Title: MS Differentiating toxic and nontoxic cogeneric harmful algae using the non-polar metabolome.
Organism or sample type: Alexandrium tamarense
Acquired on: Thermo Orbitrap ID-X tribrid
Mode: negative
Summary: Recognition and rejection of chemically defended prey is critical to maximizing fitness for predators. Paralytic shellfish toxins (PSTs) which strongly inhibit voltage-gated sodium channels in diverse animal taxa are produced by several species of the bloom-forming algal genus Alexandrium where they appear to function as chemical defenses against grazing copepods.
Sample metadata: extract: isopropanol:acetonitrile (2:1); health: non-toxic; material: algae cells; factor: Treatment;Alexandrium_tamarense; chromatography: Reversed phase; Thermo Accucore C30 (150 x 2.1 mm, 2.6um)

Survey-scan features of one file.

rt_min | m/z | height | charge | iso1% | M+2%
2.59 | 529.366 | 1.0e5 | - | - | -
2.60 | 977.600 | 6.6e5 | 1 | 78 | -
2.60 | 1856.030 | 4.5e5 | 1 | 107 | 65
2.60 | 655.421 | 3.7e5 | 1 | 59 | -
2.60 | 641.380 | 2.6e5 | 1 | 47 | -
2.60 | 882.559 | 2.4e5 | - | - | -
2.60 | 681.458 | 1.9e5 | 1 | 49 | -
2.60 | 1091.578 | 1.6e5 | - | - | -
2.60 | 895.555 | 1.5e5 | - | - | -
2.60 | 981.582 | 1.2e5 | - | - | -
2.60 | 999.513 | 1.2e5 | 1 | 75 | -
2.60 | 786.509 | 1.1e5 | - | - | -
2.61 | 1685.940 | 3.1e5 | 1 | 118 | 65
2.61 | 423.385 | 1.8e5 | - | - | -
2.61 | 896.590 | 1.7e5 | - | - | -
2.61 | 890.601 | 1.4e5 | 1 | 59 | -
2.61 | 1971.027 | 1.2e5 | - | - | -
2.62 | 475.328 | 4.8e5 | 1 | 25 | -
2.62 | 785.449 | 2.7e5 | 1 | 49 | -
2.62 | 1033.575 | 2.6e5 | 1 | 68 | -
2.62 | 619.345 | 2.4e5 | - | - | -
2.62 | 872.574 | 2.2e5 | 1 | 51 | -
2.62 | 810.513 | 1.8e5 | - | - | -
2.62 | 831.491 | 1.8e5 | - | - | -
2.62 | 573.355 | 1.7e5 | - | - | -
2.62 | 820.559 | 1.4e5 | - | - | -
2.62 | 823.482 | 1.2e5 | - | - | -
2.62 | 351.008 | 9.8e4 | - | - | -
2.63 | 853.580 | 4.9e5 | 1 | 48 | -
2.63 | 757.397 | 4.9e5 | 1 | 48 | 34
2.63 | 1162.920 | 3.7e5 | 1 | 31 | -
2.63 | 655.396 | 3.4e5 | 1 | 50 | -
2.63 | 477.344 | 3.1e5 | 1 | 26 | -
2.63 | 1009.208 | 2.0e5 | 1 | 49 | -
2.63 | 927.504 | 1.4e5 | - | - | -
2.63 | 1212.917 | 1.3e5 | - | - | -
2.63 | 855.559 | 1.3e5 | - | - | -
2.63 | 921.534 | 1.2e5 | - | - | -
2.63 | 767.510 | 1.1e5 | - | - | -
2.63 | 453.395 | 1.1e5 | - | - | -
2.63 | 896.557 | 1.0e5 | - | - | -
2.63 | 812.553 | 1.0e5 | - | - | -
2.64 | 459.363 | 6.1e5 | 1 | 21 | -
2.64 | 729.178 | 3.7e5 | - | - | -
2.64 | 159.975 | 3.1e5 | - | - | -
2.64 | 897.570 | 2.8e5 | 1 | 49 | -
2.64 | 499.322 | 2.8e5 | - | - | -
2.64 | 377.312 | 2.7e5 | - | - | -
2.64 | 773.448 | 2.7e5 | - | - | -
2.64 | 667.479 | 2.3e5 | 1 | 46 | -
2.64 | 739.418 | 2.0e5 | - | - | -
2.64 | 439.391 | 1.7e5 | - | - | -
2.64 | 886.554 | 1.5e5 | - | - | -
2.64 | 156.981 | 1.4e5 | - | - | -
2.64 | 731.175 | 1.2e5 | - | - | -
2.64 | 725.402 | 9.8e4 | - | - | -
2.64 | 1014.535 | 5.9e5 | 1 | 48 | -
2.64 | 664.479 | 5.4e5 | 1 | 44 | -
2.64 | 463.310 | 1.3e5 | - | - | -
2.65 | 597.391 | 2.6e5 | 1 | 51 | -
2.65 | 255.233 | 1.8e5 | - | - | -
2.66 | 1185.768 | 2.4e5 | 1 | 63 | -
2.66 | 930.513 | 1.4e5 | - | - | -
2.66 | 755.474 | 1.3e5 | - | - | -
2.66 | 673.344 | 1.1e5 | - | - | -
2.66 | 447.333 | 1.1e5 | - | - | -
2.66 | 244.011 | 1.0e5 | - | - | -
2.66 | 899.586 | 1.0e5 | - | - | -
2.66 | 1850.734 | 9.9e4 | - | - | -
2.67 | 966.917 | 2.9e5 | - | - | -
2.67 | 984.261 | 2.6e5 | - | - | -
2.67 | 788.486 | 2.5e5 | - | - | -
2.67 | 985.278 | 2.0e5 | - | - | -
2.67 | 967.908 | 1.5e5 | - | - | -
2.67 | 1896.040 | 1.5e5 | 1 | 81 | -
2.67 | 735.449 | 1.5e5 | - | - | -
2.67 | 716.421 | 1.0e5 | - | - | -
2.68 | 837.548 | 3.9e5 | - | - | -
2.68 | 721.420 | 2.6e5 | - | - | -
2.68 | 883.591 | 2.5e5 | 1 | 39 | -
2.68 | 763.438 | 2.1e5 | - | - | -
2.68 | 905.531 | 2.0e5 | - | - | -
2.68 | 929.503 | 1.5e5 | - | - | -
2.68 | 1003.528 | 1.3e5 | - | - | -
2.68 | 687.448 | 1.3e5 | - | - | -
2.68 | 959.001 | 1.2e5 | - | - | -
2.68 | 719.452 | 9.8e4 | - | - | -
2.69 | 992.522 | 4.3e5 | 1 | 67 | -
2.69 | 981.582 | 2.8e5 | 1 | 50 | -
2.69 | 902.549 | 2.0e5 | - | - | -
2.69 | 748.430 | 1.7e5 | - | - | -
2.69 | 897.606 | 1.3e5 | - | - | -
2.70 | 465.305 | 4.9e5 | 1 | 31 | -
2.70 | 769.466 | 4.2e5 | 1 | 39 | -
2.70 | 998.539 | 2.3e5 | - | - | -
2.70 | 672.488 | 2.1e5 | - | - | -
2.70 | 909.570 | 1.2e5 | - | - | -
2.70 | 581.369 | 1.0e5 | - | - | -
2.71 | 669.458 | 4.1e5 | 1 | 40 | -
2.71 | 479.338 | 1.7e5 | 1 | 51 | -
2.71 | 397.332 | 1.5e5 | - | - | -
2.71 | 717.435 | 1.5e5 | - | - | -
2.71 | 910.573 | 1.1e5 | - | - | -
2.72 | 676.464 | 2.4e5 | - | - | -
2.72 | 643.396 | 1.5e5 | - | - | -
2.72 | 715.417 | 1.5e5 | - | - | -
2.72 | 409.311 | 1.3e5 | - | - | -
2.72 | 943.612 | 1.2e5 | - | - | -
2.73 | 836.532 | 4.8e5 | 1 | 55 | -
2.73 | 465.305 | 3.9e5 | - | - | -
2.73 | 732.434 | 2.1e5 | - | - | -
2.73 | 840.523 | 1.8e5 | - | - | -
2.73 | 1017.471 | 1.5e5 | - | - | -
2.73 | 813.480 | 1.4e5 | - | - | -
2.73 | 731.474 | 1.3e5 | - | - | -
2.73 | 527.396 | 1.2e5 | - | - | -
2.73 | 922.570 | 1.1e5 | - | - | -
2.73 | 327.233 | 1.0e5 | - | - | -
2.74 | 1303.670 | 6.5e5 | 1 | 51 | -
2.74 | 841.580 | 6.3e5 | 1 | 46 | -
2.74 | 395.275 | 6.2e5 | - | - | -
2.74 | 508.365 | 5.4e5 | 1 | 28 | -
2.74 | 836.509 | 5.3e5 | - | - | -
2.74 | 683.428 | 5.3e5 | 1 | 45 | -
2.74 | 870.454 | 5.1e5 | 1 | 52 | -
2.74 | 774.516 | 4.9e5 | 1 | 50 | -
2.74 | 159.975 | 4.3e5 | - | - | -
2.74 | 855.595 | 4.1e5 | 1 | 58 | -
2.74 | 685.407 | 4.0e5 | 1 | 53 | -
2.74 | 853.477 | 3.0e5 | 1 | 53 | -
2.74 | 488.339 | 2.9e5 | - | - | -
2.74 | 684.488 | 2.9e5 | - | - | -
2.74 | 713.402 | 2.8e5 | - | - | -
2.74 | 457.298 | 2.5e5 | - | - | -
2.74 | 734.414 | 2.5e5 | - | - | -
2.74 | 867.559 | 2.4e5 | 1 | 56 | -
2.74 | 913.601 | 2.3e5 | 1 | 60 | -
2.74 | 869.574 | 2.3e5 | 1 | 54 | -
2.74 | 576.430 | 2.1e5 | - | - | -
2.74 | 1212.916 | 2.1e5 | - | - | -
2.74 | 839.520 | 1.9e5 | - | - | -
2.74 | 838.552 | 1.8e5 | - | - | -
2.74 | 355.158 | 1.8e5 | - | - | -
2.74 | 913.510 | 1.7e5 | - | - | -
2.74 | 698.503 | 1.6e5 | - | - | -
2.74 | 727.417 | 1.6e5 | 1 | 71 | -
2.74 | 156.981 | 1.6e5 | - | - | -
2.74 | 775.476 | 1.6e5 | - | - | -
2.74 | 325.184 | 1.4e5 | - | - | -
2.74 | 627.401 | 1.3e5 | - | - | -
2.74 | 776.424 | 1.3e5 | - | - | -
2.74 | 629.380 | 1.3e5 | - | - | -
2.74 | 936.607 | 1.3e5 | - | - | -
2.74 | 683.391 | 1.2e5 | - | - | -
2.74 | 1765.949 | 1.1e5 | - | - | -
2.74 | 933.593 | 1.1e5 | - | - | -
2.74 | 701.402 | 1.1e5 | - | - | -
2.75 | 668.511 | 5.0e5 | 1 | 41 | -
2.75 | 979.555 | 4.6e5 | - | - | -
2.75 | 697.407 | 4.4e5 | - | - | -
2.75 | 809.449 | 4.2e5 | 1 | 54 | -
2.75 | 623.452 | 3.9e5 | - | - | -
2.75 | 492.370 | 3.8e5 | - | - | -
2.75 | 759.482 | 2.9e5 | 1 | 45 | -
2.75 | 682.472 | 2.7e5 | - | - | -
2.75 | 859.577 | 2.5e5 | - | - | -
2.75 | 927.617 | 1.9e5 | - | - | -
2.75 | 997.500 | 1.7e5 | - | - | -
2.75 | 869.506 | 1.7e5 | 1 | 78 | -
2.75 | 858.509 | 1.7e5 | - | - | -
2.75 | 843.489 | 1.7e5 | - | - | -
2.75 | 840.568 | 1.5e5 | - | - | -
2.75 | 911.585 | 1.2e5 | - | - | -
2.75 | 156.066 | 1.1e5 | - | - | -
2.75 | 1262.914 | 9.9e4 | - | - | -
2.76 | 1741.998 | 6.4e5 | 1 | 122 | 72
2.76 | 637.385 | 5.2e5 | 1 | 53 | -
2.76 | 1132.756 | 4.3e5 | - | - | -
2.76 | 738.457 | 2.7e5 | - | - | -
2.76 | 820.474 | 2.2e5 | - | - | -
2.76 | 477.326 | 1.3e5 | - | - | -
2.76 | 667.396 | 1.2e5 | - | - | -
2.76 | 641.381 | 1.0e5 | - | - | -
2.76 | 507.222 | 3.4e5 | - | - | -
2.76 | 1565.930 | 2.6e5 | 1 | 100 | 49
2.76 | 1941.231 | 1.7e5 | - | - | -
2.77 | 1531.926 | 5.7e5 | 1 | 98 | 44
2.77 | 1532.925 | 4.4e5 | 1 | 58 | -
2.77 | 857.506 | 2.9e5 | - | - | -
2.77 | 202.993 | 2.3e5 | - | - | -
2.77 | 711.423 | 1.8e5 | - | - | -
2.77 | 766.445 | 1.7e5 | - | - | -
2.77 | 737.464 | 1.5e5 | - | - | -
2.78 | 804.925 | 4.2e5 | - | - | -
2.78 | 273.187 | 2.3e5 | - | - | -
2.78 | 805.916 | 2.2e5 | - | - | -
2.78 | 819.097 | 2.1e5 | - | - | -
2.78 | 663.365 | 1.8e5 | - | - | -
2.78 | 1568.906 | 1.8e5 | 1 | 67 | -
2.78 | 824.316 | 1.7e5 | - | - | -
